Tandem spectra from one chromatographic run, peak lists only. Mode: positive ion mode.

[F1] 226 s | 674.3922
163.0743 6
257.1270 9
258.1294 5
291.1769 6
325.1620 5
337.1053 17
365.1342 21
365.1917 6
423.2192 6
424.2213 12
549.3047 34
550.3117 8
672.3839 6
674.3902 100

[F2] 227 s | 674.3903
257.1224 9
261.1154 8
333.1743 8
337.1081 12
363.2150 13
365.1374 24
423.2000 7
424.2227 32
511.1517 7
549.3131 27
550.3113 11
597.3348 7
672.3649 8
674.3903 100

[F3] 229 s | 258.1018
105.0360 12
106.0373 27
152.0805 7
163.0743 28
164.0787 34
179.0023 18
205.9662 14
209.0708 10
211.0989 10
215.0236 28
227.1242 10
229.0789 16
239.1283 10
258.1013 100

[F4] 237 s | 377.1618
105.0333 2
160.9915 3
179.0024 6
197.0126 7
197.0838 6
206.0880 2
215.0229 10
258.1019 100
259.1035 5
295.0854 7
313.0962 4

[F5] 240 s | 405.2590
125.0942 16
189.1122 14
195.1156 11
217.1455 56
245.1376 67
305.2280 13
323.2364 22
351.2320 39
352.2295 11
369.2403 60
370.2393 18
387.2507 100
388.2545 25
403.2606 9

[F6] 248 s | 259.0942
258.1031 1
259.0938 100

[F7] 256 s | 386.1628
83.0861 4
137.0596 100
138.0610 5
149.0592 4
170.1562 9
227.1267 7
252.1678 4
306.2065 10
307.1171 3
353.2460 11
367.1647 4
369.2502 3
371.2608 5
386.1631 57

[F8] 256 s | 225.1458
123.0636 6
135.0794 7
151.1135 12
193.1003 14
199.0621 6
202.1018 16
205.0052 6
207.1249 7
208.0356 7
209.1514 6
211.0093 6
211.1112 8
216.7876 7
225.1479 100

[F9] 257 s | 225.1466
85.0623 7
100.1101 7
109.0897 7
147.1144 7
165.0552 8
173.0757 8
179.9666 8
189.1194 8
193.0889 8
197.9630 7
204.1341 10
209.1644 12
221.0408 8
225.1459 100

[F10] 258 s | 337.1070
101.0552 1
124.0915 1
135.0811 1
137.0665 1
145.0437 1
145.1000 1
167.1084 1
168.1353 1
217.0827 1
226.1559 4
299.1491 1
315.0571 1
335.2390 1
337.1043 100

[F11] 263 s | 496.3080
107.0837 10
149.0589 13
197.0129 9
219.1598 9
255.2128 17
261.1114 100
262.1129 17
275.1515 10
295.1678 9
338.1398 10
398.3417 77
399.3492 15
494.3236 14
496.3094 33

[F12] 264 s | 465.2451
85.0665 12
123.0674 13
183.1097 19
201.1782 12
305.1305 20
318.9726 14
390.2174 12
409.2757 17
429.3006 12
446.1947 13
462.2867 19
463.2429 22
463.2835 21
465.2519 100

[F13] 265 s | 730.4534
267.1852 4
313.1935 11
314.1957 5
360.2402 4
478.2716 4
479.2747 10
480.2827 22
481.2989 4
605.3703 27
606.3724 7
607.3707 4
727.4244 5
728.4379 12
730.4563 100

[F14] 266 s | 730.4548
268.1869 3
313.1891 5
343.1625 5
420.2702 4
463.2394 3
478.2708 3
479.2805 14
480.2845 21
481.2967 6
545.3461 3
605.3723 24
606.3748 9
728.4492 5
730.4521 100

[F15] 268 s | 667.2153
261.1098 11
262.1033 4
333.2016 3
337.1053 52
338.1129 10
351.2257 4
353.0983 100
354.1051 29
355.1168 5
365.1361 4
430.1749 4
463.2374 4
609.2548 4
665.4011 4

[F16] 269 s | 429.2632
119.0549 2
177.1172 3
211.1453 2
233.0896 3
333.1643 3
355.2617 4
356.2597 4
374.2825 3
380.1111 2
380.1837 3
391.2357 2
395.3074 2
427.2307 3
429.2590 100

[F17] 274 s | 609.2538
227.1402 13
261.1075 7
292.1898 5
337.1029 7
338.1036 5
354.1014 5
365.1381 5
429.1970 5
489.2076 9
549.2299 21
550.2358 8
591.2603 4
607.3333 9
609.2565 100

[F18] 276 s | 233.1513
93.0741 8
105.0332 11
133.0975 7
146.0902 6
175.1077 8
179.1676 8
180.0080 8
186.9295 6
192.1107 7
196.0909 16
196.9880 8
197.1579 6
218.0759 6
233.1526 100

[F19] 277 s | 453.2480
109.0996 15
161.1314 15
185.1348 14
201.1675 15
215.1823 19
399.3226 40
400.3326 13
414.3017 55
415.3041 46
417.3201 23
432.3088 13
451.1801 16
451.2646 18
453.2459 100

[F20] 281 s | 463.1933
101.0584 5
148.1239 3
159.1161 4
227.1126 4
243.0815 14
244.0870 4
261.1111 4
262.1840 3
339.6740 3
341.1588 5
425.3014 3
460.3296 8
461.2846 9
463.1942 100

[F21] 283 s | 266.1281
89.0241 52
140.0035 29
154.0019 37
163.0063 43
174.0896 26
182.0354 100
183.0331 15
190.9849 26
191.0384 58
210.0664 46
219.0550 31
237.0636 51
238.0990 38
247.0456 19

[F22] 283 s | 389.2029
147.1190 20
154.0035 22
191.0381 28
201.0427 15
207.0541 16
210.0764 31
219.0684 15
238.0998 81
247.0478 19
247.1036 26
266.1299 100
267.1288 23
373.2746 38
389.2016 16

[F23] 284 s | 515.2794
123.1167 4
189.1101 3
267.1589 3
268.1701 3
269.1365 100
270.1385 14
305.1751 3
331.2049 3
353.9056 3
465.2513 13
481.2978 3
493.2443 8
494.2576 4
513.3649 4

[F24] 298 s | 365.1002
107.0827 3
119.0856 4
125.0943 3
149.0633 3
161.0695 3
217.8117 3
221.1207 5
251.0351 3
287.1609 4
345.1594 3
363.1812 7
363.2135 5
363.2482 4
365.1022 100

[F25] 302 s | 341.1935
105.0342 7
106.0399 5
163.0759 100
164.0779 13
186.0896 6
196.0641 6
228.1297 5
237.1340 6
288.1593 5
322.6992 9
339.1138 17
339.1765 6
339.2381 9
341.1929 70

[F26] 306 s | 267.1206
107.0886 10
115.0536 9
147.0833 8
151.1329 9
154.1192 8
155.0964 8
158.9975 8
211.0578 10
250.1482 11
251.1662 14
254.9934 7
258.1755 10
265.1865 7
267.1220 100

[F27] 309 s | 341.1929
105.0327 6
118.0747 2
129.0667 2
163.0745 53
253.2274 2
269.1383 3
285.1299 5
289.2242 2
293.2107 2
325.1791 2
326.2574 2
339.1075 10
339.2362 3
341.1921 100

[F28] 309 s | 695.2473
229.9135 3
261.2219 3
321.2087 2
335.2226 2
337.1039 28
337.2328 3
338.1163 3
341.1977 7
381.1316 100
382.1323 23
383.1398 5
395.1763 3
591.1691 2
693.4335 5

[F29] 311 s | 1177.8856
195.1393 2
339.2695 3
357.2788 100
358.2817 25
359.2860 2
375.2880 10
376.2958 3
785.5927 30
786.5966 15
787.5964 5

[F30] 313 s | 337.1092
107.0856 1
119.0913 1
145.0792 1
154.0432 1
177.1650 1
184.1138 1
193.1249 1
221.1135 1
247.1600 1
251.1952 1
294.2449 1
335.2191 16
335.2773 1
337.1053 100

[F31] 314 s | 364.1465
109.1020 100
113.9671 57
163.1470 43
177.1717 55
190.9568 65
197.1295 43
233.1551 43
257.1908 48
264.1357 83
305.1520 50
341.1358 62
344.2543 78
345.2295 62
349.2419 50

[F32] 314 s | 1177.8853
215.1803 2
339.2685 6
357.2792 100
358.2824 26
359.2858 3
375.2897 13
376.2926 3
785.5930 45
786.5969 23
787.6005 7

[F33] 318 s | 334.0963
105.0340 13
149.0598 100
150.0634 16
179.0015 2
197.0128 3
215.0222 3
334.0969 26

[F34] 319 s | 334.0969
105.0334 13
149.0600 100
150.0631 15
197.0146 3
215.0240 4
334.0979 29

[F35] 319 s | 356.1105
105.0338 13
119.0845 6
135.1163 6
145.0997 5
147.1161 5
149.0597 100
149.1337 8
163.1514 5
179.0021 5
215.1801 10
247.1670 9
275.1989 5
339.2698 5
356.1112 18

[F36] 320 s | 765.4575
105.0333 3
149.0597 100
150.0624 10
315.1243 16
316.1256 2
397.3100 13
398.3134 3
413.3090 3
415.3255 9
416.3245 3
451.0479 3
669.3348 3

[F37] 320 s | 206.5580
105.0334 100
106.0374 18
107.0370 6
146.0896 4
148.0891 6
160.9950 6
165.1128 8
166.0993 16
178.9994 17
195.0244 4
195.0495 24
195.1847 7
197.0116 33
204.0544 5

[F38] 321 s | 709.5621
149.0596 100
150.0634 11
281.2476 10
282.2503 2
299.2586 10
315.1221 16
316.1274 2
317.2703 5
357.2785 12
358.2819 3
395.1052 2
399.0746 2

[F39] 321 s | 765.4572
149.0595 100
150.0627 9
315.1230 20
316.1271 6
373.2250 2
397.3122 18
398.3134 4
415.3214 14
416.3353 2
451.0515 6
469.0515 4
669.3321 4

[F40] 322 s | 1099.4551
181.0976 3
357.2146 4
477.2648 4
739.3379 4
799.3436 6
800.3572 4
859.3672 3
860.3798 3
919.4056 4
979.3983 8
1039.4418 14
1040.4424 6
1041.4460 3
1099.4584 100

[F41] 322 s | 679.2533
263.2375 3
337.1058 56
337.2409 3
338.1073 10
355.2872 3
363.1162 5
365.1356 100
366.1400 18
367.1423 4
677.4547 5

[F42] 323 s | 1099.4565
171.1186 2
201.1294 2
417.2408 3
477.2644 3
537.2842 3
739.3461 3
859.3702 6
919.3945 3
979.4302 6
980.4253 4
1039.4254 7
1040.4329 6
1096.5117 2
1099.4551 100

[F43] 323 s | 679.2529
337.1039 55
338.1071 10
339.1110 3
363.1145 5
364.1270 3
365.1364 100
365.1934 2
366.1387 23
367.1442 7
367.2100 2
677.3635 4
677.4418 6

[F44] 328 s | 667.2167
233.0801 4
337.1051 100
337.2090 5
338.1070 16
339.1072 3
339.2548 9
351.2119 3
353.0942 7
353.1526 3
355.2134 7
373.2261 18
374.2321 3
391.2367 5
665.3416 3

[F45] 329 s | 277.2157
81.0729 11
91.0562 23
93.0682 12
107.0836 25
135.1181 14
149.1291 15
165.0553 23
171.1218 13
228.1447 13
231.1817 11
263.2527 11
266.1375 12
269.7359 17
277.2142 100

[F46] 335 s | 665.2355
337.1037 44
338.1081 10
351.1211 100
352.1239 23
353.1341 2

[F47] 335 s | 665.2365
335.1274 2
337.1054 77
338.1086 17
339.1118 3
351.1211 100
352.1250 20
353.1293 2

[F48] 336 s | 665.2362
335.1220 2
337.1056 84
338.1097 16
339.1144 2
351.1214 100
352.1249 24
353.1227 4
663.4372 3

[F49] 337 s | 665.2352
89.0571 2
133.0853 3
337.1038 81
338.1088 18
351.1210 100
352.1262 20
353.1324 3
663.2875 2
663.4352 8

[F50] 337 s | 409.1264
84.0793 5
85.0300 5
95.0860 5
99.0843 5
163.0755 5
193.1253 6
287.1612 5
315.1359 6
367.1555 5
388.7994 5
391.2411 6
407.1452 11
407.2873 10
409.1237 100

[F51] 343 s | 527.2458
136.9289 13
169.0658 8
221.1259 9
267.1170 8
351.1346 10
359.1524 7
391.2112 7
489.3618 8
507.3716 10
511.3939 23
525.2749 8
525.3237 16
525.3984 8
527.2459 100

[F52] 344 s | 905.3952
181.1066 14
209.1269 23
245.1398 11
291.1112 14
307.1352 11
463.2590 14
485.2384 14
545.2700 10
594.3586 14
639.0587 11
785.3411 15
845.3710 29
901.5537 11
905.3898 100

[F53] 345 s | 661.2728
89.0579 5
184.0758 4
215.1447 4
235.0381 7
291.0964 9
337.1046 42
337.2334 5
338.1145 7
345.1782 12
347.1597 100
348.1628 20
365.1425 5
379.2535 4
661.2714 4

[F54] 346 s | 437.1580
88.0432 6
133.0837 6
149.1279 8
150.0647 5
159.1174 8
171.1072 9
301.2826 6
365.1277 6
391.3412 7
416.3324 10
420.2437 6
422.3416 8
435.3004 10
437.1594 100

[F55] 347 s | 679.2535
335.1914 3
337.1050 100
337.1976 3
338.1082 19
365.1357 59
366.1377 12
677.3358 2

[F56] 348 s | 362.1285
105.0337 30
106.0360 2
163.0755 100
164.0790 14
215.0229 2
362.1281 24

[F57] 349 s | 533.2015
105.0337 13
163.0761 17
179.0024 2
197.0131 4
215.0213 2
362.1281 100
363.1319 12
399.1107 2
503.1388 22
504.1414 8
521.1470 2
531.3670 2

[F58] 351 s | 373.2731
97.0660 23
105.0362 31
109.0671 22
109.1050 13
111.1123 10
121.1017 15
149.0596 55
163.0742 28
177.1289 10
257.1860 11
283.2626 16
293.2166 9
371.2759 78
373.2765 100

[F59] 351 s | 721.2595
163.0750 30
164.0786 4
165.0835 3
365.1369 100
366.1396 29
367.1405 3
379.1148 55
379.2477 8
380.1216 14
380.1664 2
381.1135 5
407.1455 3
719.4518 4

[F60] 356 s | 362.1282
105.0330 21
106.0362 2
163.0755 100
164.0791 13
215.0227 3
362.1290 16

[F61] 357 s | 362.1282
105.0337 22
106.0376 2
163.0755 100
164.0792 14
215.0228 2
301.1098 3
362.1283 9

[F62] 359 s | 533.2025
105.0336 13
149.0597 6
163.0756 28
164.0797 3
179.0024 4
197.0125 6
215.0237 4
301.1108 5
362.1286 100
363.1309 11
399.1120 11
503.1388 16
504.1425 5
521.1513 5

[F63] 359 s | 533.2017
105.0340 9
149.0596 4
163.0757 23
164.0780 2
179.0019 4
197.0122 4
215.0235 3
301.1117 4
362.1292 100
363.1313 11
399.1132 9
503.1373 15
504.1427 3
521.1507 3

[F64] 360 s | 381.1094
105.0428 6
105.0740 7
107.0448 8
119.0883 8
121.1043 12
163.0750 10
209.1658 6
247.1783 7
318.2799 6
347.2625 6
355.2259 6
365.3130 7
379.3221 7
381.1114 100

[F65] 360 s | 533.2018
105.0335 10
163.0756 16
179.0014 3
197.0120 3
215.0229 4
301.1099 5
362.1286 100
363.1314 12
364.1261 2
381.1007 2
399.1122 8
503.1385 16
504.1421 5
521.1489 5

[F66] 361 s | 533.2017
105.0335 9
163.0758 16
179.0025 3
197.0119 3
215.0226 5
301.1088 7
319.0491 3
362.1286 100
363.1320 12
364.1265 3
399.1124 9
503.1385 13
504.1421 4
521.1492 6

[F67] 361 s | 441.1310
101.0719 23
105.0338 7
163.0753 100
164.0816 12
165.0798 2
343.1549 7

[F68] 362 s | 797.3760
131.0670 7
133.0842 10
163.0783 12
243.1521 7
365.1357 63
366.1385 17
399.1603 9
455.2247 100
456.2283 20
793.4789 73
793.9788 96
794.4772 50
794.9814 29
795.4835 10

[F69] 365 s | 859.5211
89.0600 6
131.0714 2
133.0851 10
177.1132 6
221.1399 3
247.2071 4
265.1660 2
291.2309 3
451.2269 3
855.5676 4
856.5095 4
857.0380 44
857.5402 42
859.5168 100

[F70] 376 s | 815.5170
87.0440 1
89.0590 1
133.0882 2
271.1520 1
551.3037 1
567.2969 1
729.4109 2
730.4059 1
811.3685 2
811.5582 4
812.5669 3
813.0048 1
813.5004 2
815.5138 100

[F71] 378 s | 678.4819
89.0589 15
133.0859 19
177.1090 9
247.2054 14
291.2348 10
337.1054 70
338.1115 10
363.2547 8
365.1359 100
366.1394 29
379.1511 54
380.1568 11
661.4511 13
678.4761 76

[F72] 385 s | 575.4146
85.1034 1
89.0601 1
105.0334 1
133.0903 1
149.0611 2
163.0767 3
261.1115 2
337.1053 2
365.1378 1
572.4563 1
573.3047 1
573.3986 11
573.8463 1
575.4143 100

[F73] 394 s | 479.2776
133.0878 6
137.0000 44
191.0117 28
193.0625 10
200.9960 10
219.0057 100
237.0158 10
275.0677 13
293.0789 12
349.1417 41
405.2050 28
423.2147 21
465.3808 22
479.2771 60

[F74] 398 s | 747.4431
179.0680 3
259.0357 2
315.0977 3
333.1089 2
389.1710 7
445.2335 100
446.2368 21
447.2422 3

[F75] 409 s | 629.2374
133.0871 8
177.1175 4
261.1121 13
262.1162 4
325.2029 21
337.1044 4
338.1070 5
409.1226 13
410.3404 4
415.2512 4
507.1933 8
611.4755 6
613.4502 4
629.2381 100

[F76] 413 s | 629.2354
133.0850 3
149.0605 2
261.1092 15
262.1094 1
287.0873 3
325.1929 4
337.1094 2
409.1270 12
410.1292 3
507.1957 6
508.1989 3
611.4666 3
627.4274 2
629.2355 100

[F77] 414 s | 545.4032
89.0598 2
187.1058 1
211.0629 1
290.1071 1
337.1026 6
373.2365 1
374.8620 1
413.2766 2
491.3664 1
525.3685 2
543.2674 1
543.3591 2
543.3943 3
545.4019 100

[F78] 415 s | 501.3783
121.0315 1
137.1309 2
139.1494 1
144.0794 2
175.1028 1
188.1062 1
261.1089 1
299.9165 1
441.3225 1
485.3418 1
498.2896 2
499.2729 2
499.3748 22
501.3755 100

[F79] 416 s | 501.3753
89.0592 1
122.1052 1
175.1353 1
227.1294 1
232.1353 1
307.2625 1
324.3296 1
391.7985 1
416.8011 1
452.3849 1
499.2867 1
499.3188 2
499.3746 17
501.3775 100

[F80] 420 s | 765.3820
227.1271 3
313.2091 4
337.1070 31
338.1105 5
441.2521 2
451.2670 100
452.2673 35
453.2710 4
480.2777 3
744.4321 2
761.4739 4
761.5704 3
763.4590 4
763.5081 2

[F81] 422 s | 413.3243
97.1013 1
109.1028 1
119.9493 1
121.1034 1
149.0579 3
161.0980 1
163.1132 1
175.1121 1
183.1464 1
275.2709 1
395.3636 1
411.2856 1
411.3602 18
413.3251 100

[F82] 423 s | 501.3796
87.0451 1
109.1012 1
136.0775 1
142.0821 1
154.0849 3
172.0981 1
261.0686 1
370.8487 1
452.3709 2
465.3307 1
482.3893 4
483.3561 1
499.3746 20
501.3771 100

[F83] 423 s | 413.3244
81.0713 1
123.1126 1
135.1168 1
147.0805 1
149.0582 1
161.0958 1
163.1144 1
275.2723 1
393.3440 1
394.3503 1
395.3188 1
411.2923 2
411.3643 19
413.3245 100

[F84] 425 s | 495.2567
123.1179 3
133.0839 3
133.1024 3
283.1780 4
322.3475 3
383.1300 10
439.1962 13
440.2083 4
475.3596 4
479.3976 7
492.3363 3
493.2913 3
493.3223 3
495.2566 100

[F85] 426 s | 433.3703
121.1029 10
135.0816 31
151.0752 100
177.0897 13
191.1055 17
205.1244 36
255.1409 10
295.3018 29
384.3695 11
397.2623 11
415.2882 12
415.3582 46
416.3607 13
431.2779 11

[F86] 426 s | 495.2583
89.0583 18
107.0851 10
113.1322 10
133.0869 15
137.0992 10
173.1289 9
256.1724 10
383.1337 17
430.3377 12
439.1940 20
440.2019 14
479.3967 11
493.2592 14
495.2530 100

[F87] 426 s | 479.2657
85.0254 5
95.0877 5
217.0294 4
251.0428 6
271.0504 5
283.1685 4
364.2104 5
420.2401 9
423.3740 6
476.2906 6
477.2213 5
477.2659 7
477.3431 5
479.2637 100

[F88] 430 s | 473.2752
169.0869 16
185.0120 16
231.0129 22
251.0471 73
307.1100 100
315.1425 22
343.1397 22
363.1706 95
364.1830 12
371.1945 11
399.2069 18
419.2355 48
420.2310 11
471.3466 79

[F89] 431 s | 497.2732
195.0613 1
213.0574 1
269.1382 1
283.1729 1
329.0889 1
385.1464 6
386.1502 1
441.2102 14
442.2127 4
494.5671 12
495.2576 14
495.3422 2
495.5729 5
497.2733 100

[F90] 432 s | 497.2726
283.1781 3
333.2808 2
365.1935 8
385.1527 5
393.1865 3
441.2094 20
442.2143 4
483.3634 2
494.3402 2
494.5648 13
495.2587 26
495.3466 2
495.5709 11
497.2734 100

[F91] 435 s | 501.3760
133.0896 1
152.0819 1
227.1260 1
245.1399 1
386.1371 1
442.2074 1
481.3459 1
483.3764 1
486.3169 1
498.2762 4
498.3542 3
499.2869 3
499.3759 30
501.3773 100

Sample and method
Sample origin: Homo sapiens
MS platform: maXis
Material: feces
Dataset: Danone fermentation study
MassIVE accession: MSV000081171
